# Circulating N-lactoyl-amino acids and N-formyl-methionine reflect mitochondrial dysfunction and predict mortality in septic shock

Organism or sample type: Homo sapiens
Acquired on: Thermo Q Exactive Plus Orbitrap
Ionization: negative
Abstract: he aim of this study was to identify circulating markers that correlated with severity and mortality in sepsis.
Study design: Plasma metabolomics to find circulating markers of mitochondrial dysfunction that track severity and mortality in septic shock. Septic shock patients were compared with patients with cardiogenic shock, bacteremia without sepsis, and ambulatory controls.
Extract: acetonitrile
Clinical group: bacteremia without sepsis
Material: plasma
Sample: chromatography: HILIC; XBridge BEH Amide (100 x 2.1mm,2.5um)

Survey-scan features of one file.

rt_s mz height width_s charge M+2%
87 158.061 2.5e7 5 1 -
87 230.013 7.3e6 7 1 4
87 224.062 5.3e6 5 2 -
87 178.087 3.6e6 5 1 -
87 197.155 3.4e6 5 1 -
87 144.046 2.4e6 5 1 -
87 297.244 9.9e5 5 1 -
89 195.139 1.8e6 6 1 -
89 225.070 8.7e5 8 2 -
89 303.208 7.7e5 6 1 -
89 892.607 7.4e5 7 1 18
90 115.040 9.1e6 7 1 1
90 181.992 2.8e6 7 1 4
90 864.576 2.6e6 6 1 -
90 142.051 1.4e6 6 1 -
90 73.030 9.9e5 28 - -
91 293.176 1.3e7 6 1 2
91 317.187 6.8e6 7 1 2
91 840.576 4.3e6 7 1 -
91 101.061 3.8e6 11 - -
91 183.139 3.0e6 7 1 -
91 193.123 2.3e6 6 1 -
91 283.109 2.2e6 8 1 -
91 868.607 1.1e6 7 1 21
91 137.024 1.1e6 7 - -
91 260.024 1.1e6 7 1 -
91 421.224 1.0e6 7 1 -
91 593.479 9.7e5 8 1 -
91 241.181 9.5e5 7 1 -
91 236.106 8.9e5 6 1 -
92 762.508 5.4e6 6 1 23
92 790.538 2.1e6 5 1 16
92 219.114 1.5e6 7 1 -
92 746.514 1.1e6 5 1 -
92 239.166 8.8e5 6 1 -
92 157.087 7.6e5 7 1 -
92 595.495 7.6e5 8 1 9
93 816.577 7.1e6 8 1 28
93 766.540 2.7e6 6 1 12
93 169.123 2.6e6 7 1 -
93 150.056 2.0e6 7 1 -
93 738.509 1.9e6 5 1 20
93 844.607 1.4e6 8 1 15
94 279.614 1.7e7 6 2 -
94 157.123 5.9e6 6 1 -
94 245.130 4.3e6 5 1 -
94 280.612 1.1e6 6 2 -
94 714.509 1.0e6 5 1 27
94 799.561 9.5e5 7 1 29
94 742.540 8.4e5 6 1 -
96 246.075 2.6e6 6 2 -
96 167.035 1.8e6 5 1 -
96 213.150 1.4e6 6 1 -
96 215.165 9.3e5 6 1 -
96 167.108 8.3e5 7 1 -
97 241.087 4.4e7 6 1 1
97 165.092 1.0e7 5 1 6
97 143.108 9.4e6 6 1 -
97 101.025 3.7e6 6 1 -
97 280.622 3.2e6 5 2 -
97 187.134 2.0e6 6 1 -
97 185.118 1.6e6 6 1 -
97 205.135 1.2e6 5 1 -
97 885.550 1.2e6 4 1 19
97 548.182 1.1e6 5 1 -
98 182.046 9.9e5 11 1 -
99 129.056 1.3e8 15 1 1
99 101.061 4.4e6 15 1 -
101 210.093 8.1e6 6 1 1
101 582.378 2.5e6 6 1 7
101 242.083 2.2e6 6 1 -
101 580.363 1.7e6 6 1 -
101 186.056 1.0e6 6 1 -
101 602.347 8.6e5 6 1 19
103 516.157 3.9e7 6 1 3
103 254.623 6.5e6 6 2 -
103 233.039 6.4e6 6 1 4
103 330.092 5.6e6 6 1 4
103 578.347 2.7e6 6 1 -
103 472.166 2.0e6 6 1 -
103 375.114 9.3e5 6 1 -
104 554.347 1.2e7 6 1 6
104 579.152 2.4e6 8 1 5
104 537.331 1.6e6 7 1 5
104 328.162 8.3e5 7 2 -
104 524.278 8.1e5 6 1 -
105 255.631 1.5e6 6 2 -
105 500.279 7.4e5 6 1 -
106 146.966 1.3e6 5 - -
107 90.019 2.4e6 6 - -
107 87.009 2.3e6 6 - -
111 416.156 8.3e5 7 1 -
113 133.992 1.4e6 11 1 5
114 205.044 8.2e5 17 - -
116 188.072 2.0e6 18 1 -
117 115.040 2.1e7 17 1 -
117 254.982 1.1e6 7 1 4
117 85.005 7.8e5 4 - -
120 599.099 9.4e6 9 1 10
120 255.056 9.1e6 21 1 5
